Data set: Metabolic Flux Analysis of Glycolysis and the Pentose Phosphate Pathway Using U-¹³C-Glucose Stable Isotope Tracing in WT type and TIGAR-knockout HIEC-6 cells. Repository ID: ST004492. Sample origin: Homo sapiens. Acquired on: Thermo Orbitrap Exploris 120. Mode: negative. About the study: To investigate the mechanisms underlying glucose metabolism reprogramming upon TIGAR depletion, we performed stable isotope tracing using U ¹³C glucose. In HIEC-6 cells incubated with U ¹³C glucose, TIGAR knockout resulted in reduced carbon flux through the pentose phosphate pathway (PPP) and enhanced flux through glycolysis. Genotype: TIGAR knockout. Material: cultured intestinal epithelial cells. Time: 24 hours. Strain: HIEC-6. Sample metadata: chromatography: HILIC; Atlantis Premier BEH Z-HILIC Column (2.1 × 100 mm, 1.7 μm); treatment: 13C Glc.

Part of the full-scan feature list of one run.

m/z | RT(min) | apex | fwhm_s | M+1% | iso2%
193.0264 | 6.56 | 8.0e5 | 1 | - | -
96.9696 | 6.56 | 3.9e5 | 15 | - | -
201.0255 | 6.58 | 3.7e5 | 9 | - | -
194.9011 | 6.58 | 2.0e5 | 5 | - | -
194.0297 | 6.58 | 3.7e5 | 1 | - | -
598.9022 | 6.58 | 2.4e5 | 8 | - | -
196.0364 | 6.59 | 4.5e5 | 2 | - | -
269.4357 | 6.59 | 3.2e5 | 5 | - | -
287.9210 | 6.59 | 2.8e5 | 4 | - | -
427.8515 | 6.59 | 2.5e5 | 5 | - | -
362.9940 | 6.59 | 8.1e5 | 5 | 7 | -
673.0781 | 6.59 | 6.1e5 | 5 | - | -
133.0143 | 6.59 | 3.9e5 | 6 | - | -
538.8810 | 6.59 | 2.7e5 | 7 | - | -
335.5368 | 6.59 | 2.3e5 | 4 | - | -
539.8788 | 6.59 | 1.0e6 | 7 | 12 | -
671.0675 | 6.59 | 8.2e5 | 2 | - | -
136.8920 | 6.59 | 8.1e5 | 2 | - | -
176.8953 | 6.59 | 7.2e5 | 2 | - | -
361.9962 | 6.59 | 5.7e5 | 5 | - | -
544.8955 | 6.59 | 4.3e5 | 7 | - | -
489.9847 | 6.59 | 3.8e5 | 5 | 49 | -
333.5278 | 6.59 | 3.7e5 | 4 | - | -
408.0117 | 6.59 | 2.4e5 | 4 | 27 | -
402.9949 | 6.60 | 5.7e5 | 4 | 15 | -
114.9493 | 6.60 | 4.1e5 | 3 | - | -
111.0200 | 6.60 | 3.7e5 | 8 | - | -
159.9393 | 6.60 | 3.5e5 | 5 | - | -
365.0006 | 6.60 | 3.2e5 | 5 | 31 | -
488.9815 | 6.60 | 3.1e5 | 5 | - | -
564.9519 | 6.60 | 3.0e5 | 4 | - | -
599.8998 | 6.60 | 2.6e5 | 6 | - | -
363.9915 | 6.60 | 2.3e5 | 4 | - | -
175.0159 | 6.60 | 2.0e5 | 4 | - | -
669.0701 | 6.60 | 1.9e6 | 5 | - | -
306.0673 | 6.60 | 1.0e6 | 4 | - | -
671.0761 | 6.60 | 1.0e6 | 5 | - | -
635.1339 | 6.60 | 7.6e5 | 5 | 42 | -
715.0841 | 6.60 | 7.3e5 | 4 | 71 | -
338.0487 | 6.60 | 6.8e5 | 4 | - | -
112.0121 | 6.60 | 6.4e5 | 4 | - | -
128.0353 | 6.60 | 5.8e5 | 5 | - | -
168.9894 | 6.60 | 5.5e5 | 9 | - | -
274.8722 | 6.60 | 5.3e5 | 5 | - | -
307.0704 | 6.60 | 4.8e5 | 3 | 21 | -
340.0552 | 6.60 | 3.5e5 | 3 | 31 | -
114.0188 | 6.60 | 3.3e5 | 4 | - | -
143.0462 | 6.60 | 3.0e5 | 3 | - | -
334.5329 | 6.60 | 2.8e5 | 5 | - | -
675.0857 | 6.60 | 2.3e5 | 3 | 51 | -
309.0773 | 6.60 | 2.3e5 | 4 | - | -
432.8683 | 6.60 | 2.0e5 | 5 | - | -
711.0696 | 6.61 | 1.6e6 | 4 | 37 | 92
272.0888 | 6.61 | 1.6e6 | 4 | 13 | -
618.1691 | 6.61 | 1.5e6 | 4 | 39 | 18
672.0775 | 6.61 | 1.1e6 | 5 | - | -
78.9590 | 6.61 | 1.1e6 | 4 | - | -
333.0286 | 6.61 | 8.2e5 | 5 | - | -
196.0365 | 6.61 | 5.8e5 | 3 | - | -
334.0264 | 6.61 | 3.8e5 | 4 | - | -
254.0782 | 6.61 | 3.3e5 | 3 | - | -
308.0834 | 6.61 | 3.1e5 | 4 | - | -
459.9124 | 6.61 | 2.1e5 | 5 | - | -
487.9780 | 6.61 | 1.4e6 | 4 | - | -
111.0088 | 6.61 | 1.3e6 | 2 | - | -
633.1267 | 6.61 | 8.5e5 | 5 | 27 | -
113.0155 | 6.61 | 7.3e5 | 4 | - | -
274.0956 | 6.61 | 6.7e5 | 4 | - | -
306.0767 | 6.61 | 6.3e5 | 4 | 11 | 105
335.0354 | 6.61 | 4.2e5 | 4 | 35 | 12
197.8950 | 6.61 | 3.6e5 | 5 | - | -
335.0297 | 6.61 | 3.6e5 | 5 | 41 | -
115.0222 | 6.61 | 2.6e5 | 4 | - | -
276.1022 | 6.61 | 2.0e5 | 3 | - | -
670.0705 | 6.62 | 2.0e6 | 5 | - | -
334.0319 | 6.62 | 6.7e5 | 4 | - | -
669.0596 | 6.62 | 5.4e5 | 4 | - | -
637.1407 | 6.62 | 4.5e5 | 5 | 47 | -
114.9493 | 6.62 | 4.3e5 | 2 | - | -
674.0831 | 6.62 | 3.0e5 | 5 | - | -
380.9627 | 6.62 | 2.9e5 | 4 | - | -
717.0906 | 6.62 | 2.8e5 | 3 | - | -
111.0088 | 6.63 | 9.7e5 | 1 | - | -
281.0375 | 6.63 | 4.1e5 | 4 | - | -
674.0785 | 6.63 | 2.8e5 | 5 | - | -
178.8843 | 6.63 | 3.7e5 | 5 | - | -
99.9257 | 6.63 | 3.2e5 | 2 | - | -
447.0338 | 6.63 | 2.7e5 | 5 | - | -
194.9010 | 6.63 | 2.2e5 | 2 | - | -
199.8510 | 6.64 | 6.3e5 | 2 | - | -
269.9104 | 6.64 | 4.6e5 | 3 | 21 | -
193.0265 | 6.64 | 2.1e6 | 2 | - | -
201.0255 | 6.64 | 4.1e5 | 9 | - | -
117.9287 | 6.64 | 1.0e6 | 1 | - | -
234.9758 | 6.65 | 1.5e6 | 2 | - | -
316.8901 | 6.65 | 5.6e5 | 21 | 24 | -
135.8948 | 6.66 | 7.4e5 | 2 | - | -
199.8510 | 6.66 | 7.3e5 | 2 | - | -
78.9590 | 6.66 | 6.6e5 | 3 | - | -
316.7790 | 6.67 | 4.1e5 | 6 | 33 | -
137.8918 | 6.69 | 2.8e5 | 23 | - | -
117.9287 | 6.69 | 1.6e6 | 3 | - | -
114.9341 | 6.69 | 7.5e5 | 2 | - | -
99.9257 | 6.69 | 4.0e5 | 9 | - | -
292.8367 | 6.70 | 4.0e5 | 7 | 20 | -
177.9031 | 6.70 | 3.7e5 | 9 | - | -
296.8293 | 6.70 | 2.7e5 | 7 | - | -
168.9894 | 6.70 | 5.1e5 | 4 | - | -
191.9839 | 6.71 | 4.6e5 | 11 | - | -
118.9269 | 6.71 | 4.2e5 | 3 | - | -
295.8311 | 6.71 | 1.1e6 | 7 | 6 | 5
276.8205 | 6.72 | 4.3e5 | 6 | - | -
78.9590 | 6.72 | 3.7e5 | 4 | - | -
196.9044 | 6.72 | 3.3e5 | 8 | - | -
117.9287 | 6.74 | 1.7e6 | 3 | - | -
114.9341 | 6.74 | 7.9e5 | 2 | - | -
118.9269 | 6.74 | 4.8e5 | 2 | - | -
585.0472 | 6.75 | 1.2e6 | 4 | 12 | 5
191.9838 | 6.75 | 5.0e5 | 3 | - | -
590.0639 | 6.75 | 4.7e5 | 4 | 29 | -
216.8573 | 6.75 | 2.4e5 | 1 | - | -
607.0292 | 6.75 | 2.1e5 | 4 | - | -
192.9114 | 6.76 | 1.3e6 | 17 | - | -
135.8948 | 6.76 | 7.7e5 | 8 | - | -
131.0826 | 6.76 | 6.9e5 | 1 | - | -
132.9002 | 6.76 | 3.9e5 | 10 | - | -
176.8953 | 6.77 | 1.1e6 | 9 | - | -
168.9893 | 6.77 | 5.5e5 | 1 | - | -
117.9287 | 6.77 | 1.8e6 | 2 | - | -
177.9031 | 6.77 | 4.3e5 | 2 | - | -
131.0826 | 6.78 | 1.5e6 | 1 | - | -
141.0169 | 6.78 | 8.0e5 | 8 | - | -
96.9696 | 6.78 | 3.2e5 | 4 | - | -
192.9114 | 6.78 | 1.5e6 | 2 | - | -
118.9269 | 6.78 | 5.2e5 | 2 | - | -
131.0826 | 6.80 | 2.0e6 | 1 | - | -
114.9341 | 6.80 | 8.9e5 | 5 | - | -
290.0431 | 6.80 | 5.7e5 | 9 | - | -
191.9839 | 6.80 | 5.2e5 | 2 | - | -
154.9474 | 6.80 | 2.8e5 | 9 | - | -
369.1980 | 6.81 | 5.2e5 | 5 | 14 | -
192.9114 | 6.81 | 1.6e6 | 2 | - | -
289.0452 | 6.81 | 3.9e5 | 8 | 11 | 46
156.0779 | 6.81 | 2.8e5 | 6 | - | -
194.8999 | 6.81 | 2.3e5 | 9 | - | -
284.9196 | 6.82 | 2.4e5 | 10 | - | -
255.1075 | 6.82 | 5.2e5 | 7 | - | -
118.9269 | 6.82 | 4.7e5 | 2 | - | -
78.9590 | 6.82 | 2.8e5 | 3 | - | -
99.9257 | 6.83 | 3.6e5 | 2 | - | -
118.9269 | 6.83 | 5.9e5 | 4 | 3 | -
168.9894 | 6.84 | 5.4e5 | 1 | - | -
176.8953 | 6.85 | 1.2e6 | 8 | - | -
78.9590 | 6.85 | 2.7e5 | 7 | - | -
192.9114 | 6.86 | 1.7e6 | 3 | - | -
141.0169 | 6.86 | 8.9e5 | 3 | - | -
196.9028 | 6.86 | 8.1e5 | 36 | - | -
96.9696 | 6.86 | 3.0e5 | 27 | - | -
201.0255 | 6.87 | 2.8e5 | 46 | 11 | -
132.9002 | 6.87 | 3.2e5 | 7 | - | -
192.9114 | 6.88 | 1.5e6 | 1 | - | -
117.9287 | 6.88 | 1.9e6 | 1 | - | -
114.9341 | 6.88 | 9.2e5 | 5 | - | -
168.9894 | 6.89 | 5.4e5 | 7 | - | -
191.9839 | 6.89 | 5.2e5 | 4 | - | -
192.9114 | 6.90 | 1.4e6 | 2 | - | -
177.9031 | 6.90 | 4.8e5 | 5 | - | -
194.9098 | 6.91 | 4.4e5 | 3 | - | -
194.9005 | 6.92 | 2.0e5 | 16 | - | -
176.8953 | 6.92 | 1.1e6 | 4 | - | -
114.9341 | 6.92 | 8.0e5 | 2 | - | -
118.9269 | 6.92 | 4.8e5 | 3 | 6 | -
117.9287 | 6.93 | 1.9e6 | 2 | - | -
192.9114 | 6.93 | 1.4e6 | 3 | - | -
99.9257 | 6.93 | 4.2e5 | 6 | - | -
191.9839 | 6.95 | 5.7e5 | 3 | - | -
177.9031 | 6.96 | 3.8e5 | 2 | - | -
236.9712 | 6.96 | 1.2e6 | 108 | - | -
190.9860 | 6.97 | 2.1e5 | 93 | - | -
117.9287 | 6.97 | 1.7e6 | 2 | - | -
141.0169 | 6.97 | 8.9e5 | 2 | - | -
295.8311 | 6.97 | 7.2e5 | 7 | - | -
199.8510 | 6.97 | 3.3e5 | 7 | - | -
192.9114 | 6.97 | 1.1e6 | 1 | - | -
218.8519 | 6.97 | 4.0e5 | 8 | 6 | -
276.8205 | 6.97 | 2.7e5 | 7 | - | -
78.9590 | 6.97 | 2.2e5 | 3 | - | -
168.9893 | 6.98 | 5.3e5 | 2 | - | -
136.8917 | 6.99 | 1.9e6 | 18 | - | -
135.8948 | 6.99 | 7.1e5 | 14 | - | -
191.9839 | 6.99 | 5.1e5 | 2 | - | -
233.8671 | 6.99 | 2.0e5 | 14 | - | -
218.9583 | 6.99 | 2.0e5 | 71 | - | -
292.8367 | 6.99 | 2.5e5 | 7 | 17 | -
117.9287 | 7.00 | 1.7e6 | 1 | - | -
217.8539 | 7.00 | 1.6e6 | 9 | 7 | -
114.9341 | 7.00 | 8.5e5 | 5 | - | -
214.8593 | 7.00 | 6.9e5 | 8 | - | -
199.8510 | 7.00 | 3.7e5 | 3 | - | -
99.9257 | 7.00 | 3.7e5 | 2 | - | -
173.1044 | 7.01 | 4.6e5 | 6 | - | -
370.9228 | 7.01 | 2.0e5 | 14 | - | -
168.9894 | 7.01 | 5.3e5 | 5 | - | -
141.0169 | 7.01 | 8.5e5 | 9 | - | -
191.9838 | 7.01 | 5.5e5 | 2 | - | -
177.9031 | 7.02 | 4.2e5 | 2 | - | -
118.9269 | 7.03 | 4.5e5 | 2 | - | -
99.9257 | 7.03 | 3.9e5 | 2 | - | -
117.9287 | 7.03 | 1.8e6 | 2 | - | -
273.8831 | 7.04 | 5.7e5 | 70 | - | -
177.9031 | 7.04 | 4.6e5 | 1 | - | -
99.9257 | 7.04 | 4.0e5 | 2 | - | -
196.9043 | 7.05 | 4.2e5 | 12 | - | -
274.8800 | 7.05 | 2.0e5 | 64 | - | -
78.9590 | 7.05 | 2.3e5 | 12 | - | -
192.9114 | 7.06 | 1.7e6 | 5 | - | -
114.9341 | 7.06 | 8.9e5 | 3 | - | -
100.9336 | 7.07 | 4.6e5 | 2 | - | -
115.9207 | 7.07 | 3.6e5 | 1 | - | -
321.0602 | 7.08 | 3.1e5 | 11 | - | -
192.9114 | 7.08 | 1.8e6 | 5 | - | -
177.8953 | 7.08 | 2.2e5 | 42 | - | -
168.9894 | 7.09 | 5.9e5 | 4 | 4 | -
384.0979 | 7.09 | 2.3e5 | 5 | - | -
203.0866 | 7.09 | 3.9e5 | 20 | - | -
262.0369 | 7.09 | 3.0e5 | 9 | 9 | -
407.1446 | 7.09 | 2.7e5 | 7 | - | -
236.9528 | 7.10 | 1.4e6 | 17 | - | -
284.9196 | 7.10 | 3.0e5 | 10 | - | -
100.9336 | 7.10 | 6.5e5 | 2 | - | -
191.9839 | 7.10 | 5.1e5 | 3 | - | -
99.9257 | 7.10 | 4.4e5 | 3 | - | -
133.0143 | 7.10 | 2.3e5 | 7 | - | -
322.0581 | 7.11 | 7.5e5 | 11 | - | -
408.1422 | 7.11 | 6.3e5 | 6 | 12 | -
261.0390 | 7.11 | 3.3e5 | 10 | - | -
117.9287 | 7.11 | 1.8e6 | 2 | - | -
176.8953 | 7.11 | 1.4e6 | 7 | - | -
304.9791 | 7.11 | 5.8e5 | 24 | - | -
118.9269 | 7.11 | 5.4e5 | 2 | - | -
227.1013 | 7.11 | 3.4e5 | 9 | - | -
154.9474 | 7.11 | 3.3e5 | 10 | - | -
172.9579 | 7.11 | 2.1e5 | 11 | - | -
237.9528 | 7.12 | 2.2e5 | 14 | - | -
238.9128 | 7.13 | 4.0e5 | 16 | - | -
314.9302 | 7.13 | 2.6e5 | 13 | 27 | -
168.9893 | 7.14 | 6.4e5 | 4 | - | -
196.9100 | 7.14 | 5.3e5 | 46 | - | -
176.8953 | 7.15 | 1.3e6 | 3 | - | -
177.9031 | 7.15 | 5.0e5 | 2 | - | -
194.9117 | 7.15 | 2.6e5 | 35 | - | -
118.9269 | 7.16 | 5.3e5 | 4 | - | -
117.9287 | 7.16 | 2.0e6 | 3 | - | -
196.9043 | 7.17 | 4.8e5 | 9 | - | -
99.9257 | 7.17 | 3.7e5 | 4 | - | -
132.9002 | 7.17 | 3.4e5 | 19 | - | -
117.9287 | 7.18 | 1.9e6 | 2 | - | -
141.0169 | 7.20 | 7.0e5 | 3 | - | -
191.9838 | 7.20 | 5.0e5 | 3 | - | -
118.9269 | 7.21 | 4.5e5 | 2 | 5 | -
176.8953 | 7.21 | 1.2e6 | 3 | - | -
158.9391 | 7.21 | 9.9e5 | 20 | - | -
99.9257 | 7.21 | 4.1e5 | 9 | - | -
114.9341 | 7.22 | 9.0e5 | 4 | - | -
136.8917 | 7.23 | 1.9e6 | 7 | - | -
145.0983 | 7.23 | 1.3e6 | 3 | - | -
192.9114 | 7.23 | 1.5e6 | 3 | - | -
118.9269 | 7.24 | 4.6e5 | 3 | - | -
168.9893 | 7.25 | 5.8e5 | 1 | - | -
114.9343 | 7.25 | 7.6e5 | 2 | - | -
191.9838 | 7.25 | 4.9e5 | 1 | - | -
117.9287 | 7.27 | 1.8e6 | 2 | - | -
168.9893 | 7.27 | 5.6e5 | 2 | - | -
78.9590 | 7.27 | 2.1e5 | 9 | - | -
214.8593 | 7.27 | 5.5e5 | 7 | - | -
141.0169 | 7.28 | 8.1e5 | 5 | - | -
117.9287 | 7.28 | 1.8e6 | 5 | - | -
137.8919 | 7.29 | 2.5e5 | 19 | - | -
136.8917 | 7.29 | 1.9e6 | 4 | - | -
118.9269 | 7.29 | 4.5e5 | 2 | - | -
114.9341 | 7.30 | 7.8e5 | 4 | - | -
132.9002 | 7.30 | 3.3e5 | 5 | - | -
176.8953 | 7.30 | 9.4e5 | 5 | - | -
177.9031 | 7.32 | 3.2e5 | 4 | - | -
99.9257 | 7.33 | 3.5e5 | 2 | - | -
192.9114 | 7.34 | 1.1e6 | 1 | - | -
141.0169 | 7.34 | 7.9e5 | 4 | - | -
114.9342 | 7.35 | 8.1e5 | 2 | - | -
118.9269 | 7.35 | 4.0e5 | 2 | 6 | -
132.9002 | 7.35 | 3.1e5 | 3 | - | -
117.9287 | 7.37 | 1.7e6 | 4 | - | -
192.9114 | 7.37 | 1.1e6 | 3 | - | -
99.9257 | 7.37 | 3.4e5 | 7 | - | -
337.7965 | 7.38 | 2.0e5 | 22 | - | -
158.9391 | 7.39 | 1.0e6 | 12 | - | -
114.9341 | 7.39 | 8.4e5 | 5 | - | -
141.0169 | 7.39 | 8.2e5 | 4 | - | -
214.8593 | 7.39 | 7.0e5 | 12 | - | -
199.8510 | 7.39 | 3.6e5 | 14 | - | -
118.9269 | 7.40 | 4.6e5 | 2 | - | -
177.9031 | 7.40 | 2.9e5 | 19 | - | -
192.9114 | 7.41 | 9.3e5 | 5 | - | -
145.0982 | 7.41 | 2.8e5 | 4 | - | -
132.9002 | 7.42 | 3.0e5 | 5 | - | -
338.7953 | 7.42 | 2.2e5 | 21 | - | -
292.8367 | 7.42 | 3.5e5 | 48 | - | -
117.9287 | 7.43 | 1.6e6 | 2 | - | -
191.9839 | 7.43 | 4.8e5 | 9 | - | -
118.9269 | 7.44 | 3.9e5 | 2 | - | -
240.8707 | 7.44 | 3.2e5 | 38 | - | -
238.8701 | 7.44 | 2.1e5 | 25 | - | -
141.0169 | 7.44 | 8.2e5 | 7 | - | -
168.9894 | 7.45 | 6.4e5 | 23 | - | -
117.9287 | 7.46 | 1.6e6 | 2 | - | -
237.8712 | 7.46 | 2.3e5 | 22 | - | -
340.7960 | 7.47 | 3.1e5 | 23 | - | -
158.9391 | 7.48 | 9.8e5 | 13 | - | -
114.9341 | 7.48 | 7.6e5 | 3 | - | -
114.9342 | 7.49 | 6.9e5 | 2 | - | -
132.9002 | 7.49 | 3.0e5 | 4 | - | -
276.8205 | 7.49 | 4.1e5 | 44 | - | -
214.8593 | 7.50 | 6.7e5 | 2 | - | -
117.9287 | 7.51 | 1.5e6 | 2 | - | -
217.8539 | 7.51 | 1.5e6 | 62 | - | -
192.9114 | 7.51 | 8.2e5 | 2 | - | -
176.8953 | 7.51 | 7.0e5 | 3 | - | -
132.9003 | 7.51 | 3.2e5 | 3 | - | -
99.9257 | 7.52 | 3.6e5 | 5 | - | -
114.9342 | 7.53 | 6.6e5 | 2 | - | -
199.8510 | 7.53 | 3.4e5 | 6 | - | -
176.8953 | 7.54 | 6.8e5 | 5 | - | -
218.8519 | 7.54 | 3.8e5 | 55 | - | -
191.9839 | 7.55 | 4.4e5 | 6 | - | -
118.9269 | 7.55 | 4.2e5 | 2 | - | -
199.8510 | 7.56 | 3.6e5 | 8 | - | -
192.9114 | 7.57 | 8.4e5 | 6 | - | -
117.9287 | 7.57 | 1.6e6 | 4 | - | -
118.9269 | 7.58 | 4.1e5 | 3 | - | -
141.0169 | 7.59 | 7.9e5 | 3 | - | -
99.9257 | 7.60 | 3.2e5 | 3 | - | -
176.8953 | 7.62 | 6.4e5 | 7 | - | -
118.9269 | 7.62 | 4.4e5 | 2 | - | -
296.8293 | 7.62 | 2.6e5 | 42 | - | -
233.8671 | 7.62 | 2.5e5 | 105 | - | -
191.9838 | 7.62 | 4.4e5 | 2 | - | -
99.9257 | 7.64 | 3.0e5 | 1 | - | -
114.9341 | 7.67 | 6.9e5 | 1 | - | -
132.9002 | 7.67 | 2.9e5 | 9 | - | -
191.9839 | 7.68 | 4.2e5 | 4 | - | -
118.9269 | 7.68 | 4.4e5 | 6 | - | -
141.0169 | 7.69 | 8.2e5 | 6 | - | -
168.9894 | 7.70 | 6.6e5 | 9 | - | -
99.9257 | 7.70 | 3.2e5 | 4 | - | -
201.0255 | 7.71 | 2.1e5 | 5 | - | -
199.8510 | 7.72 | 3.3e5 | 20 | - | -
481.9763 | 7.72 | 2.0e5 | 25 | - | -
176.8953 | 7.73 | 6.1e5 | 9 | - | -
78.9590 | 7.73 | 2.2e5 | 36 | - | -
117.9287 | 7.74 | 1.6e6 | 4 | - | -
118.9269 | 7.76 | 4.3e5 | 5 | - | -
99.9257 | 7.76 | 3.1e5 | 4 | - | -
132.9002 | 7.76 | 3.0e5 | 6 | - | -
191.9838 | 7.76 | 4.1e5 | 5 | - | -
135.8948 | 7.77 | 6.4e5 | 7 | - | -
136.8917 | 7.77 | 1.7e6 | 21 | - | -
135.8948 | 7.79 | 6.4e5 | 5 | - | -
137.8918 | 7.79 | 2.2e5 | 4 | - | -
191.9838 | 7.79 | 3.8e5 | 2 | - | -
141.0169 | 7.80 | 8.3e5 | 6 | - | -
201.0255 | 7.80 | 2.1e5 | 10 | - | -
99.9257 | 7.81 | 3.4e5 | 3 | - | -
117.9287 | 7.82 | 1.5e6 | 4 | - | -
118.9269 | 7.82 | 3.6e5 | 3 | - | -
99.9257 | 7.84 | 3.3e5 | 4 | - | -
191.9838 | 7.85 | 3.8e5 | 8 | - | -
114.9341 | 7.86 | 6.7e5 | 4 | - | -
141.0169 | 7.86 | 8.7e5 | 6 | - | -
135.8948 | 7.87 | 6.3e5 | 2 | - | -
132.9002 | 7.87 | 3.1e5 | 11 | - | -
117.9287 | 7.90 | 1.5e6 | 4 | - | -
114.9341 | 7.90 | 6.5e5 | 2 | - | -
176.8953 | 7.90 | 5.1e5 | 3 | - | -
118.9269 | 7.90 | 3.7e5 | 6 | - | -
168.9894 | 7.93 | 6.4e5 | 10 | - | -
114.9341 | 7.93 | 6.5e5 | 2 | - | -
192.9114 | 7.93 | 6.4e5 | 5 | - | -
195.9058 | 7.95 | 1.9e6 | 33 | - | -
117.9287 | 7.95 | 1.4e6 | 2 | - | -
211.9292 | 7.96 | 2.0e5 | 99 | - | -
176.8953 | 7.97 | 5.1e5 | 5 | - | -
201.0255 | 7.97 | 2.2e5 | 13 | - | -
99.9257 | 7.98 | 2.9e5 | 3 | - | -
114.9341 | 7.98 | 6.6e5 | 9 | - | -
118.9269 | 7.98 | 3.9e5 | 1 | - | -
135.8948 | 8.00 | 6.4e5 | 7 | - | -
191.9838 | 8.00 | 3.6e5 | 3 | - | -
168.9893 | 8.00 | 6.0e5 | 2 | - | -
118.9269 | 8.00 | 3.6e5 | 2 | - | -
99.9257 | 8.02 | 3.0e5 | 1 | - | -
117.9287 | 8.03 | 1.4e6 | 5 | - | -
